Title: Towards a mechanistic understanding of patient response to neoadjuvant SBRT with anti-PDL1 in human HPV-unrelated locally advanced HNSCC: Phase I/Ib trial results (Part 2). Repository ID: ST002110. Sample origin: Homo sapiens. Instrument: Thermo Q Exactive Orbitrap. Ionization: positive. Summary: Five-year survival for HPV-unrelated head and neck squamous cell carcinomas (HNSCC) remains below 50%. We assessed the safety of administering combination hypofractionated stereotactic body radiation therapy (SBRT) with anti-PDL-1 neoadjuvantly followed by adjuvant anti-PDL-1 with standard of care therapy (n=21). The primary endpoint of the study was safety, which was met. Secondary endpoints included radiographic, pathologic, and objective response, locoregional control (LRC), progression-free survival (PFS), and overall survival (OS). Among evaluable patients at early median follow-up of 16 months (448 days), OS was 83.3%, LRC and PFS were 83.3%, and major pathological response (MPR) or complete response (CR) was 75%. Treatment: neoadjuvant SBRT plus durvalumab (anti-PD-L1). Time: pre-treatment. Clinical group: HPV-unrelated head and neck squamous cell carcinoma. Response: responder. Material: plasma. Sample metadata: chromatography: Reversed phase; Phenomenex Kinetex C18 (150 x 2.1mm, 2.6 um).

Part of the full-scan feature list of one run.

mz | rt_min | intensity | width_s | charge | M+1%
651.980 | 0.87 | 7.2e4 | 3 | 1 | 65
235.092 | 0.87 | 7.2e4 | 6 | - | -
374.108 | 0.87 | 6.7e4 | 2 | - | -
459.954 | 0.87 | 6.6e4 | 8 | - | -
199.042 | 0.87 | 6.3e4 | 5 | - | -
446.973 | 0.87 | 6.2e4 | 2 | - | -
350.015 | 0.87 | 5.3e4 | 20 | - | -
187.126 | 0.87 | 5.1e4 | 60 | - | -
388.955 | 0.87 | 4.9e4 | 10 | - | -
132.066 | 0.87 | 4.8e4 | 18 | - | -
161.044 | 0.87 | 4.7e4 | 2 | - | -
104.053 | 0.87 | 4.7e4 | 2 | - | -
245.980 | 0.87 | 4.6e4 | 5 | - | -
647.025 | 0.87 | 4.5e4 | 2 | - | -
207.050 | 0.87 | 4.1e4 | 2 | - | -
536.955 | 0.87 | 3.4e4 | 4 | - | -
601.045 | 0.87 | 3.1e4 | 2 | - | -
384.965 | 0.87 | 3.1e4 | 2 | - | -
393.982 | 0.88 | 3.0e5 | 4 | 1 | 18
123.044 | 0.88 | 2.2e5 | 3 | - | -
308.021 | 0.88 | 2.0e5 | 2 | - | -
621.004 | 0.88 | 1.7e5 | 3 | 1 | 32
427.981 | 0.88 | 1.3e5 | 3 | - | -
192.068 | 0.88 | 1.1e5 | 2 | - | -
119.049 | 0.88 | 8.0e4 | 2 | - | -
629.999 | 0.88 | 6.0e4 | 3 | - | -
539.955 | 0.88 | 5.6e4 | 4 | - | -
202.118 | 0.88 | 4.7e4 | 2 | - | -
322.076 | 0.88 | 4.0e4 | 2 | - | -
232.521 | 0.88 | 3.9e4 | 3 | - | -
211.131 | 0.88 | 3.2e4 | 4 | - | -
124.039 | 0.88 | 2.6e4 | 3 | - | -
332.004 | 0.89 | 2.2e5 | 12 | - | -
328.983 | 0.89 | 1.7e5 | 10 | - | -
305.967 | 0.89 | 1.5e5 | 8 | - | -
426.982 | 0.89 | 1.4e5 | 4 | - | -
115.086 | 0.89 | 9.2e4 | 20 | - | -
220.994 | 0.89 | 5.5e4 | 4 | - | -
188.070 | 0.89 | 3.9e4 | 2 | - | -
384.987 | 0.89 | 3.8e4 | 2 | - | -
145.513 | 0.89 | 4.5e4 | 2 | - | -
168.983 | 0.89 | 3.2e4 | 3 | - | -
238.988 | 0.90 | 5.6e4 | 11 | - | -
179.093 | 0.90 | 5.1e4 | 11 | - | -
304.024 | 0.90 | 3.6e4 | 4 | - | -
473.949 | 0.90 | 1.4e5 | 10 | - | -
201.955 | 0.90 | 6.8e4 | 14 | - | -
324.129 | 0.90 | 3.9e4 | 3 | - | -
291.975 | 0.91 | 2.1e5 | 12 | - | -
331.006 | 0.91 | 2.0e5 | 14 | - | -
243.986 | 0.91 | 1.1e5 | 13 | - | -
310.003 | 0.91 | 9.4e4 | 6 | - | -
464.954 | 0.91 | 9.0e4 | 4 | - | -
196.993 | 0.91 | 8.2e4 | 6 | - | -
328.014 | 0.91 | 7.7e4 | 6 | - | -
144.997 | 0.91 | 6.5e4 | 10 | - | -
167.017 | 0.91 | 6.4e4 | 6 | - | -
261.009 | 0.91 | 4.5e4 | 14 | - | -
285.984 | 0.91 | 4.2e4 | 5 | - | -
538.036 | 0.91 | 4.0e4 | 7 | - | -
293.973 | 0.91 | 3.7e4 | 6 | - | -
129.054 | 0.91 | 3.6e4 | 8 | - | -
619.974 | 0.91 | 3.4e4 | 7 | - | -
291.951 | 0.91 | 3.1e5 | 11 | - | -
196.008 | 0.91 | 1.9e5 | 7 | - | -
262.997 | 0.91 | 1.8e5 | 18 | - | -
332.977 | 0.91 | 1.4e5 | 11 | - | -
333.001 | 0.91 | 8.1e4 | 14 | - | -
120.102 | 0.91 | 6.2e4 | 25 | - | -
314.982 | 0.91 | 5.1e4 | 6 | - | -
108.023 | 0.91 | 4.4e4 | 18 | - | -
92.071 | 0.91 | 4.3e4 | 22 | - | -
342.015 | 0.91 | 3.6e4 | 12 | - | -
127.087 | 0.91 | 3.4e4 | 5 | - | -
83.085 | 0.91 | 3.2e4 | 26 | - | -
347.045 | 0.91 | 3.1e4 | 2 | - | -
318.999 | 0.91 | 3.0e4 | 3 | - | -
113.107 | 0.91 | 3.0e4 | 5 | - | -
139.087 | 0.91 | 2.7e4 | 2 | - | -
240.987 | 0.92 | 8.4e4 | 21 | - | -
172.992 | 0.92 | 6.3e4 | 6 | - | -
235.003 | 0.92 | 6.1e4 | 13 | - | -
141.102 | 0.92 | 5.0e4 | 25 | - | -
169.013 | 0.92 | 4.6e4 | 5 | - | -
99.014 | 0.92 | 3.9e4 | 7 | - | -
304.998 | 0.92 | 3.5e4 | 4 | - | -
122.060 | 0.92 | 3.0e4 | 2 | - | -
672.830 | 0.92 | 2.5e4 | 3 | - | -
281.008 | 0.93 | 6.1e4 | 15 | - | -
282.930 | 0.93 | 4.2e4 | 8 | - | -
170.010 | 0.93 | 4.0e4 | 7 | - | -
112.519 | 0.93 | 3.8e4 | 3 | - | -
219.966 | 0.93 | 9.6e4 | 14 | - | -
208.065 | 0.94 | 3.3e4 | 5 | - | -
172.977 | 0.94 | 3.1e5 | 13 | - | -
214.003 | 0.94 | 1.0e5 | 10 | - | -
349.017 | 0.94 | 5.6e4 | 22 | - | -
283.919 | 0.94 | 4.8e4 | 10 | - | -
264.964 | 0.94 | 4.3e4 | 9 | - | -
154.997 | 0.94 | 4.0e4 | 7 | - | -
299.933 | 0.94 | 3.4e4 | 8 | - | -
130.123 | 0.94 | 2.8e4 | 19 | - | -
139.112 | 0.94 | 2.5e4 | 8 | - | -
238.091 | 0.95 | 1.7e5 | 15 | - | -
112.519 | 0.95 | 4.0e4 | 5 | - | -
232.953 | 0.95 | 3.0e4 | 9 | - | -
127.039 | 0.95 | 2.4e4 | 3 | - | -
153.002 | 0.96 | 6.6e4 | 11 | - | -
130.982 | 0.96 | 5.1e4 | 11 | - | -
133.097 | 0.96 | 4.1e4 | 7 | - | -
127.075 | 0.96 | 3.8e4 | 33 | - | -
135.970 | 0.96 | 2.9e4 | 21 | - | -
160.984 | 0.96 | 2.3e4 | 2 | - | -
152.003 | 0.96 | 6.4e4 | 12 | - | -
85.078 | 0.96 | 3.3e4 | 22 | - | -
111.044 | 0.96 | 2.4e4 | 4 | - | -
195.048 | 0.97 | 3.7e4 | 11 | - | -
158.977 | 0.97 | 2.7e4 | 7 | - | -
201.024 | 0.98 | 4.4e4 | 9 | - | -
281.922 | 0.98 | 1.3e5 | 16 | - | -
177.952 | 0.98 | 1.3e5 | 32 | - | -
194.049 | 0.98 | 3.9e4 | 12 | - | -
126.091 | 0.98 | 2.9e4 | 7 | - | -
313.998 | 0.98 | 2.9e4 | 5 | - | -
99.080 | 0.98 | 2.8e4 | 47 | - | -
384.965 | 0.98 | 2.8e4 | 9 | - | -
198.041 | 0.99 | 2.9e4 | 10 | - | -
162.058 | 0.99 | 2.9e4 | 8 | - | -
77.999 | 1.02 | 2.8e4 | 7 | - | -
125.060 | 1.02 | 1.9e4 | 3 | - | -
157.122 | 1.02 | 1.9e4 | 3 | - | -
196.045 | 1.03 | 3.4e5 | 13 | - | -
224.039 | 1.03 | 2.1e5 | 13 | - | -
86.060 | 1.03 | 1.4e5 | 66 | - | -
322.949 | 1.03 | 9.5e4 | 16 | - | -
162.149 | 1.03 | 7.1e4 | 23 | - | -
155.994 | 1.03 | 6.7e4 | 37 | - | -
236.956 | 1.03 | 4.7e4 | 23 | - | -
133.930 | 1.03 | 3.8e4 | 33 | - | -
134.928 | 1.03 | 3.6e4 | 33 | - | -
139.087 | 1.03 | 3.4e4 | 21 | - | -
234.956 | 1.03 | 2.9e4 | 8 | - | -
127.087 | 1.03 | 2.9e4 | 28 | - | -
222.044 | 1.03 | 2.7e4 | 3 | - | -
292.953 | 1.03 | 2.5e4 | 3 | - | -
143.107 | 1.03 | 2.4e4 | 15 | - | -
220.051 | 1.03 | 2.3e4 | 6 | - | -
242.009 | 1.03 | 2.2e4 | 4 | - | -
158.117 | 1.03 | 4.9e4 | 26 | - | -
375.878 | 1.03 | 2.5e4 | 4 | - | -
236.096 | 1.03 | 2.4e4 | 4 | - | -
100.510 | 1.04 | 3.2e5 | 53 | - | -
181.993 | 1.04 | 1.1e5 | 14 | - | -
127.039 | 1.04 | 2.7e4 | 13 | - | -
227.039 | 1.04 | 2.5e4 | 7 | - | -
194.117 | 1.05 | 8.4e4 | 7 | - | -
99.014 | 1.05 | 6.3e4 | 7 | - | -
155.974 | 1.05 | 3.6e4 | 39 | - | -
100.957 | 1.05 | 3.1e4 | 10 | - | -
158.081 | 1.05 | 3.0e4 | 10 | - | -
211.131 | 1.05 | 2.0e4 | 3 | - | -
155.990 | 1.05 | 2.1e4 | 3 | - | -
81.053 | 1.06 | 1.8e5 | 24 | - | -
161.128 | 1.06 | 2.3e4 | 3 | - | -
122.547 | 1.06 | 1.0e5 | 4 | - | -
110.522 | 1.06 | 6.9e4 | 32 | - | -
157.994 | 1.06 | 2.8e4 | 5 | - | -
153.066 | 1.07 | 4.1e5 | 10 | - | -
102.034 | 1.07 | 3.4e5 | 28 | - | -
154.050 | 1.07 | 7.1e4 | 5 | - | -
87.044 | 1.07 | 4.6e4 | 45 | - | -
142.123 | 1.07 | 4.4e4 | 24 | - | -
102.535 | 1.07 | 3.5e4 | 2 | - | -
78.999 | 1.07 | 2.8e4 | 6 | - | -
121.966 | 1.07 | 2.7e4 | 3 | - | -
125.529 | 1.07 | 2.4e4 | 4 | - | -
182.022 | 1.07 | 2.0e4 | 2 | - | -
101.011 | 1.08 | 2.8e4 | 6 | - | -
156.966 | 1.08 | 2.2e4 | 3 | - | -
181.026 | 1.09 | 8.4e4 | 7 | - | -
381.985 | 1.09 | 4.6e4 | 28 | - | -
313.998 | 1.09 | 2.5e4 | 4 | - | -
181.122 | 1.09 | 2.3e4 | 2 | - | -
218.138 | 1.09 | 2.1e5 | 4 | 1 | 12
146.980 | 1.09 | 1.6e5 | 15 | - | -
237.954 | 1.09 | 6.3e4 | 26 | - | -
125.972 | 1.09 | 5.0e4 | 37 | - | -
226.084 | 1.09 | 4.9e4 | 8 | - | -
349.007 | 1.09 | 4.6e4 | 29 | - | -
185.114 | 1.09 | 4.4e4 | 25 | - | -
88.503 | 1.09 | 3.9e4 | 30 | - | -
127.967 | 1.09 | 3.4e4 | 32 | - | -
98.955 | 1.09 | 2.7e4 | 2 | - | -
250.147 | 1.09 | 2.6e4 | 4 | - | -
116.082 | 1.09 | 2.5e4 | 5 | - | -
276.986 | 1.09 | 2.4e4 | 3 | - | -
85.028 | 1.09 | 2.3e4 | 11 | - | -
197.992 | 1.09 | 2.2e4 | 4 | - | -
503.890 | 1.10 | 3.1e4 | 16 | - | -
156.997 | 1.10 | 2.5e4 | 8 | - | -
184.060 | 1.11 | 3.3e4 | 8 | - | -
241.216 | 1.11 | 1.9e4 | 3 | - | -
125.986 | 1.11 | 1.9e5 | 28 | - | -
176.953 | 1.11 | 1.3e5 | 27 | - | -
218.978 | 1.11 | 1.0e5 | 27 | - | -
112.520 | 1.11 | 7.2e4 | 7 | - | -
127.123 | 1.11 | 6.5e4 | 23 | - | -
486.864 | 1.11 | 6.5e4 | 19 | - | -
99.959 | 1.11 | 5.8e4 | 31 | - | -
232.980 | 1.11 | 4.4e4 | 9 | - | -
124.956 | 1.11 | 4.3e4 | 33 | - | -
208.039 | 1.11 | 3.7e4 | 19 | - | -
116.053 | 1.11 | 3.5e4 | 11 | - | -
219.976 | 1.11 | 3.1e4 | 7 | - | -
176.128 | 1.11 | 2.9e4 | 18 | - | -
295.988 | 1.11 | 2.4e4 | 3 | - | -
121.966 | 1.12 | 2.7e4 | 5 | - | -
125.038 | 1.12 | 1.8e4 | 3 | - | -
147.113 | 1.13 | 2.4e4 | 4 | - | -
104.107 | 1.14 | 3.3e5 | 23 | - | -
145.133 | 1.14 | 9.9e4 | 22 | - | -
143.118 | 1.14 | 9.3e4 | 23 | - | -
225.075 | 1.14 | 2.8e4 | 12 | - | -
234.956 | 1.14 | 2.4e4 | 4 | - | -
75.063 | 1.14 | 1.7e4 | 6 | - | -
103.095 | 1.15 | 8.2e4 | 23 | - | -
222.080 | 1.15 | 6.4e4 | 14 | - | -
193.965 | 1.15 | 4.0e4 | 33 | - | -
242.042 | 1.15 | 2.5e4 | 6 | - | -
160.097 | 1.15 | 2.3e4 | 6 | - | -
162.002 | 1.15 | 2.3e4 | 2 | - | -
157.097 | 1.15 | 2.1e4 | 6 | - | -
342.015 | 1.15 | 2.1e4 | 5 | - | -
138.480 | 1.15 | 2.1e4 | 4 | - | -
227.200 | 1.15 | 2.0e4 | 3 | - | -
200.018 | 1.15 | 1.9e4 | 3 | - | -
111.044 | 1.16 | 2.6e4 | 19 | - | -
318.957 | 1.16 | 2.0e4 | 4 | - | -
199.029 | 1.17 | 1.1e5 | 35 | - | -
151.075 | 1.17 | 2.5e4 | 7 | - | -
182.022 | 1.17 | 2.3e4 | 3 | - | -
205.097 | 1.17 | 2.3e4 | 13 | - | -
86.087 | 1.17 | 1.6e4 | 2 | - | -
201.008 | 1.17 | 1.7e5 | 18 | - | -
253.074 | 1.17 | 3.6e4 | 13 | - | -
112.076 | 1.17 | 2.1e4 | 3 | - | -
219.019 | 1.18 | 2.7e4 | 6 | - | -
96.515 | 1.18 | 2.2e4 | 3 | - | -
101.012 | 1.18 | 2.2e4 | 4 | - | -
143.959 | 1.19 | 8.6e4 | 39 | - | -
242.034 | 1.19 | 7.5e4 | 15 | - | -
229.055 | 1.19 | 6.4e4 | 16 | - | -
266.122 | 1.19 | 1.3e5 | 14 | - | -
131.930 | 1.20 | 5.2e4 | 32 | - | -
223.079 | 1.20 | 5.1e4 | 12 | - | -
244.154 | 1.20 | 4.4e4 | 6 | - | -
266.086 | 1.20 | 3.2e4 | 14 | - | -
254.067 | 1.20 | 3.1e4 | 16 | - | -
658.820 | 1.20 | 2.1e4 | 2 | - | -
117.959 | 1.21 | 1.4e5 | 51 | - | -
144.138 | 1.21 | 8.6e4 | 22 | - | -
99.014 | 1.21 | 5.6e4 | 4 | - | -
183.989 | 1.21 | 4.8e4 | 31 | - | -
250.075 | 1.21 | 4.8e4 | 15 | - | -
156.997 | 1.21 | 3.1e4 | 7 | - | -
77.999 | 1.21 | 2.4e4 | 7 | - | -
235.169 | 1.21 | 2.1e4 | 4 | - | -
259.068 | 1.21 | 2.1e4 | 3 | - | -
167.013 | 1.21 | 3.4e5 | 26 | - | -
172.956 | 1.21 | 3.1e5 | 31 | - | -
144.957 | 1.21 | 3.0e5 | 51 | - | -
216.981 | 1.21 | 3.0e5 | 28 | - | -
130.008 | 1.21 | 2.4e5 | 36 | - | -
215.983 | 1.21 | 1.4e5 | 21 | - | -
148.018 | 1.21 | 1.3e5 | 37 | - | -
171.034 | 1.21 | 1.0e5 | 35 | - | -
213.983 | 1.21 | 9.8e4 | 24 | - | -
217.979 | 1.21 | 8.3e4 | 19 | - | -
181.988 | 1.21 | 8.0e4 | 32 | - | -
251.074 | 1.21 | 5.1e4 | 15 | - | -
178.949 | 1.21 | 4.9e4 | 24 | - | -
171.959 | 1.21 | 3.3e4 | 24 | - | -
100.957 | 1.21 | 2.7e4 | 20 | - | -
714.701 | 1.21 | 2.6e4 | 9 | - | -
301.141 | 1.21 | 2.2e4 | 10 | - | -
83.536 | 1.21 | 2.1e4 | 7 | - | -
208.028 | 1.21 | 2.1e4 | 3 | - | -
200.018 | 1.21 | 2.1e4 | 3 | - | -
181.122 | 1.21 | 1.9e4 | 3 | - | -
175.955 | 1.22 | 4.0e5 | 30 | - | -
346.009 | 1.22 | 2.7e5 | 37 | 1 | 13
126.972 | 1.22 | 2.3e5 | 50 | - | -
151.035 | 1.22 | 1.9e5 | 34 | 1 | 10
154.967 | 1.22 | 7.1e4 | 39 | - | -
100.967 | 1.22 | 5.5e4 | 41 | - | -
205.045 | 1.22 | 3.0e4 | 18 | - | -
95.044 | 1.22 | 3.0e4 | 24 | - | -
331.915 | 1.22 | 2.6e4 | 22 | - | -
234.956 | 1.22 | 2.5e4 | 3 | - | -
191.956 | 1.22 | 2.1e4 | 9 | - | -
170.961 | 1.22 | 2.0e4 | 3 | - | -
174.957 | 1.22 | 2.8e5 | 31 | - | -
324.216 | 1.22 | 1.3e5 | 31 | 1 | 20
102.013 | 1.22 | 9.4e4 | 38 | - | -
174.953 | 1.22 | 7.6e4 | 26 | - | -
112.520 | 1.22 | 5.9e4 | 6 | - | -
208.191 | 1.22 | 5.4e4 | 19 | - | -
159.113 | 1.22 | 4.3e4 | 23 | - | -
151.941 | 1.22 | 3.3e4 | 28 | - | -
337.014 | 1.22 | 3.1e4 | 30 | - | -
113.107 | 1.22 | 2.9e4 | 21 | - | -
157.097 | 1.22 | 2.3e4 | 4 | - | -
182.022 | 1.22 | 2.2e4 | 10 | - | -
111.092 | 1.23 | 5.5e4 | 40 | - | -
180.034 | 1.23 | 4.8e4 | 13 | - | -
149.940 | 1.23 | 3.9e4 | 30 | - | -
144.043 | 1.23 | 3.4e4 | 35 | - | -
127.972 | 1.23 | 2.9e4 | 28 | - | -
102.535 | 1.23 | 2.8e4 | 10 | - | -
201.972 | 1.23 | 2.4e4 | 5 | - | -
184.026 | 1.24 | 3.1e4 | 16 | - | -
132.957 | 1.25 | 9.6e4 | 31 | - | -
97.514 | 1.25 | 5.8e4 | 32 | - | -
164.067 | 1.25 | 2.8e4 | 14 | - | -
83.037 | 1.25 | 2.1e4 | 2 | - | -
116.962 | 1.25 | 3.7e5 | 52 | - | -
115.964 | 1.25 | 3.4e5 | 52 | - | -
111.968 | 1.25 | 4.4e4 | 47 | - | -
181.033 | 1.25 | 4.3e4 | 23 | - | -
118.967 | 1.25 | 3.9e4 | 41 | - | -
169.997 | 1.25 | 3.0e4 | 28 | - | -
193.989 | 1.25 | 2.7e4 | 26 | - | -
235.092 | 1.25 | 2.5e4 | 11 | - | -
183.032 | 1.25 | 1.9e4 | 3 | - | -
120.023 | 1.26 | 1.8e5 | 38 | - | -
210.024 | 1.26 | 1.6e5 | 20 | - | -
79.498 | 1.26 | 4.5e4 | 43 | - | -
86.084 | 1.26 | 2.8e4 | 22 | - | -
313.998 | 1.26 | 2.3e4 | 6 | - | -
135.117 | 1.26 | 2.2e4 | 6 | - | -
121.966 | 1.26 | 2.2e4 | 2 | - | -
112.076 | 1.26 | 2.1e4 | 5 | - | -
131.534 | 1.27 | 2.5e5 | 8 | - | -
75.055 | 1.27 | 2.3e5 | 29 | - | -
132.531 | 1.27 | 9.4e4 | 8 | - | -
109.522 | 1.27 | 8.2e4 | 29 | - | -
98.071 | 1.27 | 7.0e4 | 37 | - | -
119.081 | 1.27 | 6.2e4 | 15 | - | -
103.086 | 1.27 | 5.9e4 | 16 | - | -
87.055 | 1.27 | 5.9e4 | 44 | - | -
112.520 | 1.27 | 5.8e4 | 2 | - | -
128.118 | 1.27 | 5.4e4 | 28 | - | -
101.509 | 1.27 | 5.2e4 | 34 | - | -
100.087 | 1.27 | 4.8e4 | 43 | - | -
125.529 | 1.27 | 3.3e4 | 14 | - | -
91.050 | 1.27 | 2.7e4 | 11 | - | -
96.961 | 1.27 | 2.0e4 | 4 | - | -
70.029 | 1.28 | 6.3e4 | 12 | - | -
117.066 | 1.29 | 4.2e4 | 36 | - | -
137.096 | 1.29 | 2.0e4 | 7 | - | -
88.039 | 1.29 | 8.7e4 | 52 | - | -
117.970 | 1.29 | 7.2e4 | 41 | - | -
143.997 | 1.29 | 7.1e4 | 32 | - | -
156.981 | 1.29 | 2.9e4 | 28 | - | -
77.999 | 1.29 | 2.9e4 | 8 | - | -
201.972 | 1.29 | 2.3e4 | 6 | - | -
259.068 | 1.29 | 2.3e4 | 6 | - | -
149.988 | 1.29 | 2.2e4 | 4 | - | -
164.006 | 1.29 | 2.2e4 | 9 | - | -
214.987 | 1.29 | 2.0e4 | 3 | - | -
100.014 | 1.30 | 5.6e4 | 37 | - | -
204.967 | 1.30 | 2.7e4 | 13 | - | -
200.972 | 1.30 | 2.5e5 | 39 | - | -
194.096 | 1.30 | 3.9e4 | 32 | - | -
128.019 | 1.30 | 3.5e4 | 32 | - | -
139.963 | 1.30 | 2.1e4 | 7 | - | -
197.117 | 1.30 | 1.8e4 | 4 | - | -
112.519 | 1.32 | 5.1e4 | 2 | - | -
149.953 | 1.32 | 1.0e5 | 13 | - | -
408.041 | 1.32 | 9.0e4 | 9 | - | -
161.969 | 1.32 | 8.1e4 | 36 | - | -
189.959 | 1.32 | 7.1e4 | 28 | - | -
152.939 | 1.32 | 5.7e4 | 33 | - | -
99.013 | 1.32 | 5.2e4 | 3 | - | -
180.950 | 1.32 | 4.9e4 | 16 | - | -
303.920 | 1.32 | 2.5e4 | 4 | - | -
252.174 | 1.32 | 2.3e4 | 5 | - | -
78.999 | 1.32 | 2.2e4 | 9 | - | -
170.961 | 1.32 | 2.1e4 | 2 | - | -
205.097 | 1.32 | 1.8e4 | 3 | - | -
162.967 | 1.33 | 2.0e5 | 40 | - | -
138.986 | 1.33 | 2.0e5 | 19 | - | -
134.972 | 1.33 | 1.6e5 | 49 | - | -
131.081 | 1.33 | 1.4e5 | 16 | - | -
116.972 | 1.33 | 7.8e4 | 37 | - | -
237.087 | 1.33 | 7.4e4 | 17 | - | -
129.066 | 1.33 | 4.9e4 | 13 | - | -
384.965 | 1.33 | 4.0e4 | 10 | - | -
153.002 | 1.33 | 2.5e4 | 9 | - | -
153.948 | 1.34 | 4.7e4 | 9 | - | -
